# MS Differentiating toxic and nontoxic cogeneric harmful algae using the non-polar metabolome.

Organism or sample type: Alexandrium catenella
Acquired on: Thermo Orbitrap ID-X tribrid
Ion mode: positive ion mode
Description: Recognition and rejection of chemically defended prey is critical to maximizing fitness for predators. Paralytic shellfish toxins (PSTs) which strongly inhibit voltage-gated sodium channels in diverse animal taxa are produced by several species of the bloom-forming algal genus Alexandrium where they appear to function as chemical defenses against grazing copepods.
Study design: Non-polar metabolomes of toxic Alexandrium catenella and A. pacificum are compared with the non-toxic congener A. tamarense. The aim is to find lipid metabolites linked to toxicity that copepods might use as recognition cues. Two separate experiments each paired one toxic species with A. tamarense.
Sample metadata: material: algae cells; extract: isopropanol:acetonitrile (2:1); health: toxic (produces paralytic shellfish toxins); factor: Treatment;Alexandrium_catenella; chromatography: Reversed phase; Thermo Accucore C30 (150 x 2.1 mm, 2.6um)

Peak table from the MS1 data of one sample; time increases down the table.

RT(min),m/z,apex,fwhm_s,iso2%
0.75,789.446,6.7e5,3,-
0.75,960.595,6.5e5,4,-
0.75,194.118,6.4e5,4,-
0.75,167.093,5.5e5,4,-
0.75,503.654,5.4e5,4,-
0.75,577.366,5.2e5,4,-
0.75,166.086,5.2e5,4,-
0.75,672.409,4.5e5,4,-
0.76,437.236,4.8e6,3,-
0.76,481.262,4.0e6,3,-
0.76,260.113,3.3e6,3,-
0.76,261.131,1.7e6,3,-
0.76,445.288,1.3e6,4,-
0.76,423.275,1.3e6,4,-
0.76,401.262,1.1e6,6,-
0.76,379.249,9.6e5,4,-
0.76,467.301,9.5e5,3,-
0.76,184.032,6.3e5,2,-
0.76,568.296,5.4e5,4,-
0.76,196.057,5.4e5,2,-
0.76,606.370,5.0e5,4,-
0.76,459.627,4.6e5,3,-
0.77,740.464,4.5e6,4,10
0.77,701.494,4.5e6,3,10
0.77,371.228,3.4e6,3,-
0.77,784.490,2.9e6,4,-
0.77,239.149,2.5e6,3,-
0.77,453.845,2.2e6,4,-
0.77,372.259,2.0e6,4,-
0.77,365.157,1.3e6,3,-
0.77,415.254,1.2e6,4,-
0.77,409.183,8.4e5,3,-
0.77,217.105,8.4e5,3,-
0.77,627.356,8.3e5,3,-
0.77,268.112,8.1e5,3,-
0.77,497.236,8.1e5,4,-
0.77,504.338,7.5e5,4,-
0.77,511.327,6.9e5,5,-
0.77,297.102,6.7e5,4,-
0.77,541.262,6.6e5,3,-
0.77,284.207,5.4e5,6,-
0.77,629.314,5.3e5,3,-
0.77,321.131,4.7e5,2,-
0.77,671.383,4.6e5,2,-
0.78,798.506,3.7e6,3,10
0.78,363.199,3.6e6,2,-
0.78,407.225,3.0e6,2,-
0.78,451.251,2.3e6,2,-
0.78,495.278,1.9e6,2,-
0.78,319.173,1.7e6,3,-
0.78,351.066,1.6e6,3,-
0.78,153.034,1.5e6,3,-
0.78,539.304,1.4e6,3,-
0.78,328.233,1.4e6,4,-
0.78,475.326,1.4e6,2,-
0.78,460.312,1.3e6,3,-
0.78,886.558,9.3e5,4,-
0.78,583.330,9.1e5,3,-
0.78,430.283,7.9e5,3,-
0.78,195.123,7.2e5,2,-
0.78,548.364,7.1e5,6,-
0.78,599.304,6.2e5,2,-
0.78,585.288,6.1e5,3,-
0.78,930.585,5.7e5,2,-
0.78,166.065,4.8e5,4,-
0.78,592.390,4.8e5,4,-
0.79,194.060,4.9e6,5,15
0.79,332.129,4.8e6,3,8
0.79,340.259,4.2e6,3,-
0.79,724.570,4.1e6,4,7
0.79,385.243,3.7e6,3,-
0.79,423.199,2.4e6,2,-
0.79,379.173,2.3e6,2,-
0.79,430.301,2.2e6,3,-
0.79,696.538,1.9e6,4,-
0.79,498.401,1.8e6,4,-
0.79,171.044,1.7e6,5,-
0.79,238.086,1.5e6,3,-
0.79,842.532,1.5e6,3,-
0.79,467.225,1.5e6,3,-
0.79,511.252,1.3e6,2,-
0.79,1170.569,1.3e6,4,35
0.79,408.270,1.2e6,4,-
0.79,416.285,1.2e6,5,-
0.79,474.327,1.1e6,3,-
0.79,386.257,1.1e6,4,-
0.79,555.278,1.1e6,2,-
0.79,518.354,1.0e6,3,-
0.79,429.269,1.0e6,3,-
0.79,256.082,8.8e5,6,-
0.79,566.428,8.3e5,3,-
0.79,279.170,7.7e5,3,-
0.79,195.061,6.7e5,3,-
0.79,364.244,6.6e5,3,-
0.79,562.380,6.0e5,3,-
0.79,766.617,5.5e5,4,-
0.79,452.296,5.2e5,5,-
0.80,386.275,4.2e6,3,-
0.80,342.249,2.6e6,4,-
0.80,216.123,2.0e6,4,-
0.80,213.091,1.6e6,5,20
0.80,253.165,1.6e6,3,-
0.80,905.680,1.2e6,3,-
0.80,270.191,8.1e5,3,-
0.80,173.448,7.5e5,5,-
0.80,298.222,6.3e5,3,-
0.80,258.097,5.6e5,3,-
0.80,385.317,5.4e5,4,-
0.80,276.108,5.0e5,2,-
0.80,606.406,4.9e5,3,-
0.81,186.113,8.9e5,3,-
0.81,242.139,6.7e5,4,-
0.82,256.154,6.8e5,4,-
0.82,173.449,5.7e5,4,-
0.82,374.181,5.2e5,3,-
0.83,314.196,6.6e5,4,-
0.84,1797.087,8.5e5,4,-
0.84,1797.589,7.9e5,5,-
0.84,232.154,6.2e5,4,-
0.84,372.202,5.4e5,4,-
0.84,1748.595,6.5e5,4,25
0.84,388.197,6.2e5,4,-
0.84,1749.097,5.5e5,5,-
0.84,267.123,4.7e5,5,-
0.85,239.128,6.6e5,4,-
0.86,344.207,1.1e6,4,-
0.86,246.170,7.8e5,4,-
0.86,251.185,5.8e5,4,-
0.86,346.222,5.2e5,4,-
0.87,560.343,5.4e5,4,-
0.87,291.123,5.0e5,4,-
0.89,336.228,7.0e5,4,-
0.89,351.180,6.4e5,4,-
0.90,275.139,5.7e5,3,-
0.90,226.180,4.7e5,3,-
0.91,345.272,2.9e6,3,-
0.91,171.149,1.6e6,3,-
0.91,343.259,9.8e5,3,-
0.91,292.104,6.0e5,3,-
0.92,257.128,5.5e5,3,-
0.93,376.233,5.6e5,4,-
0.93,273.160,4.5e5,3,-
0.94,528.374,7.5e5,4,-
0.94,432.259,5.8e5,4,18
0.95,506.361,9.9e5,4,-
0.95,950.662,9.6e5,4,19
0.95,484.348,9.1e5,4,-
0.95,451.165,6.4e5,6,-
0.95,994.688,5.8e5,3,12
0.95,550.387,5.2e5,4,-
0.96,818.584,2.8e6,4,10
0.96,862.610,2.3e6,4,13
0.96,906.636,1.6e6,4,16
0.96,462.335,7.7e5,4,-
0.96,440.322,4.7e5,4,-
0.96,774.558,2.9e6,4,10
0.96,730.531,2.2e6,4,10
0.96,686.505,1.6e6,3,7
0.96,642.479,8.8e5,3,-
0.96,598.453,5.0e5,4,-
0.97,357.275,9.7e5,3,-
0.97,1569.075,7.5e5,3,37
0.97,619.479,6.7e5,3,-
0.98,588.374,3.0e6,4,5
0.98,228.196,8.3e5,4,-
0.98,1552.049,5.4e5,3,44
0.98,273.123,4.9e5,3,-
0.98,328.212,4.6e5,10,-
1.01,343.188,2.2e6,3,-
1.01,326.952,7.8e5,4,21
1.02,199.181,4.5e5,3,-
1.03,386.171,8.0e5,3,-
1.04,309.087,9.1e5,3,-
1.06,372.243,1.5e6,4,-
1.06,177.055,4.7e5,3,-
1.08,376.259,4.5e6,3,-
1.08,371.290,1.1e6,3,-
1.08,271.144,1.5e6,3,-
1.09,269.295,1.1e6,4,-
1.10,343.296,6.8e5,3,-
1.10,710.426,6.7e5,4,13
1.10,682.395,6.0e5,5,-
1.14,702.494,8.9e5,3,16
1.14,486.266,6.9e5,4,-
1.15,502.316,3.9e6,3,14
1.15,503.312,1.8e6,4,4
1.15,516.332,1.6e6,3,6
1.15,437.193,1.5e6,4,-
1.15,459.249,8.9e5,4,-
1.15,442.259,8.7e5,4,-
1.15,488.301,8.2e5,3,-
1.15,397.201,7.4e5,3,-
1.18,354.984,1.4e6,3,16
1.18,662.463,9.2e5,4,11
1.18,244.264,7.1e5,4,-
1.19,387.193,1.8e6,3,-
1.19,474.298,7.9e5,3,-
1.19,639.387,5.1e5,4,-
1.20,432.251,3.8e6,3,2
1.20,488.314,6.3e5,3,-
